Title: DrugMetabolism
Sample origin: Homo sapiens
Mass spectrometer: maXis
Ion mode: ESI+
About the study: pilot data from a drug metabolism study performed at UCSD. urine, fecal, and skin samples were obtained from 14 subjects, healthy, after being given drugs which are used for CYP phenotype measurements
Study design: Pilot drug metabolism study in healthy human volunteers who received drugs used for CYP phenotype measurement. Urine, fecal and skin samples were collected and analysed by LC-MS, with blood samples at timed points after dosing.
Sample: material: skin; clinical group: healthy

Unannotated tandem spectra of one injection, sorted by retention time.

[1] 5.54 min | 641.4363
strong (>30%): 641.4414
medium (5-30%): 639.4417 337.1080 639.3975 638.5110 173.0793
weak (<5%): 325.1898 387.1383 638.4357 630.9461

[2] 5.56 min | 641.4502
strong (>30%): 639.4377 638.5426 153.0017 418.2401 219.1384 337.1005 601.5203 389.2473 317.1746 121.0173

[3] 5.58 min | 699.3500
strong (>30%): 337.1053
medium (5-30%): 338.1030 697.4600 197.0817 697.3932 697.5174 519.1916 166.1325 245.1431 657.7811

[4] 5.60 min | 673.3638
strong (>30%): 673.3660 670.4504 670.9553
medium (5-30%): 671.4496 671.5056 671.3477 365.1360 407.2133 543.2383 333.1707

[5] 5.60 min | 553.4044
strong (>30%): 550.6293 551.6322
medium (5-30%): 553.4099 550.3766
weak (<5%): 477.2470 177.1078 127.1064 369.2414 267.1562 97.0999

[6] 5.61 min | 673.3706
strong (>30%): 670.4576 673.3701 670.9548 671.4603
medium (5-30%): 365.1348 407.2035 217.0925 670.6210 337.1112 348.2289

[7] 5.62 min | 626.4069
strong (>30%): 623.0319
medium (5-30%): 624.0326 626.4159 622.0237
weak (<5%): 541.0113

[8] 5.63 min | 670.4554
strong (>30%): 670.4550
medium (5-30%): 667.4566 667.7933 668.3942 667.3603 668.1093 273.1780 668.4642 399.3731 487.2944

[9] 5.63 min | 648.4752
strong (>30%): 337.1065
medium (5-30%): 117.0875 338.1094 175.1326 233.1731 99.0775 108.0823
weak (<5%): 645.4821 115.0716 234.1738

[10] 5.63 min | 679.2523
strong (>30%): 365.1373 337.1059
medium (5-30%): 366.1375 338.1060 677.4208 677.4650 367.1431
weak (<5%): 197.0833 339.1044 663.4783

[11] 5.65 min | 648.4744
strong (>30%): 337.1047
medium (5-30%): 117.0872 108.0815 338.1023 115.0718 175.1340 204.1538 166.1257 137.1035
weak (<5%): 233.1754

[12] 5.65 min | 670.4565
strong (>30%): 670.4552
medium (5-30%): 667.4567 667.7917 668.1188
weak (<5%): 325.2040 461.9520 401.2167 163.0728 179.0743 197.0053

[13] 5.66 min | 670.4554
strong (>30%): 670.4548
medium (5-30%): 668.1221 667.4497 667.7820 668.4645
weak (<5%): 667.5422 229.1416 215.1428 233.1744 365.1350

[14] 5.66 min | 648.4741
strong (>30%): 337.1044
medium (5-30%): 108.0805 117.0879 175.1305 338.1116 137.1049 233.1719 645.4805 262.1932 204.1523

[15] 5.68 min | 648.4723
strong (>30%): 337.1030
medium (5-30%): 338.1097 108.0810 233.1735 166.1239 175.1294 204.1541 195.1490 87.0372
weak (<5%): 101.0917

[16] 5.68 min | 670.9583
strong (>30%): 670.9570 669.4477
medium (5-30%): 667.4647 667.4272 668.4634 667.7877 668.5186 667.5112 668.1251 563.3821

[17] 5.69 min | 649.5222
strong (>30%): 337.1055
medium (5-30%): 338.1089 175.1315 108.0811
weak (<5%): 166.1235 145.1206 117.0889 647.4484 137.1045 233.1746

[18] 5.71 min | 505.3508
strong (>30%): 505.3486
medium (5-30%): 503.3690 502.3771
weak (<5%): 503.8395 430.3485 163.0741 109.0971 249.1245 149.0519 325.2937

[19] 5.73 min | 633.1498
strong (>30%): 633.1513
medium (5-30%): 631.4540 631.3873 629.4471 117.0852 630.4628 87.0392 233.1804 342.1998 320.1792

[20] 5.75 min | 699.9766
strong (>30%): 699.9771
medium (5-30%): 415.2299 397.2257 337.1006 227.1315 509.3932 680.4986 679.4779 349.1833 257.1441

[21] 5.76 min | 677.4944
strong (>30%): 365.1339 337.1050
medium (5-30%): 366.1380 117.0873 675.4360 166.1192 175.1277 338.1016 108.0807 233.1725

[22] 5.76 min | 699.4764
strong (>30%): 699.4787
medium (5-30%): 337.0994
weak (<5%): 244.1755 696.4556 117.0882 696.4969 447.2709 401.2334 371.1011 697.3213

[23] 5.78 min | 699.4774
strong (>30%): 699.4773
medium (5-30%): 186.1204
weak (<5%): 337.1078 561.3691 697.4929 355.0686 563.2228 564.3842 442.2615 101.0964

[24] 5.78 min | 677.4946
strong (>30%): 365.1351 337.1043 175.1316
medium (5-30%): 166.1243 366.1436 117.0853 137.1046 675.4471 338.1104 204.1514

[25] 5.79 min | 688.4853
strong (>30%): 186.1211 686.4496 215.1446 117.0867 244.1645 81.0244 273.1865 505.3338 686.9440 685.4577

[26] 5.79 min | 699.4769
strong (>30%): 699.4752
weak (<5%): 337.1093 696.4499 696.9908 589.9321 273.1883 283.0404 697.3815 245.0278 355.1229

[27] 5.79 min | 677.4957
strong (>30%): 365.1363 337.1062
medium (5-30%): 233.1754 366.1401 108.0831 117.0856 175.1311 137.1031 204.1501 262.1984

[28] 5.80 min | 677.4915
strong (>30%): 365.1360 337.1059
medium (5-30%): 366.1367 175.1302 117.0870 233.1720 204.1559 115.0724 108.0826 166.1270

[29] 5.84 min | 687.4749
strong (>30%): 684.4492 684.9566
medium (5-30%): 685.4581 186.1238 156.0921 244.1649 185.1178 214.1347 447.2722 524.9065

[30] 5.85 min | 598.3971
strong (>30%): 598.3954
medium (5-30%): 109.0983 596.4628 595.4274 151.0735 202.0109 260.9714 595.3260 123.0381 385.3662
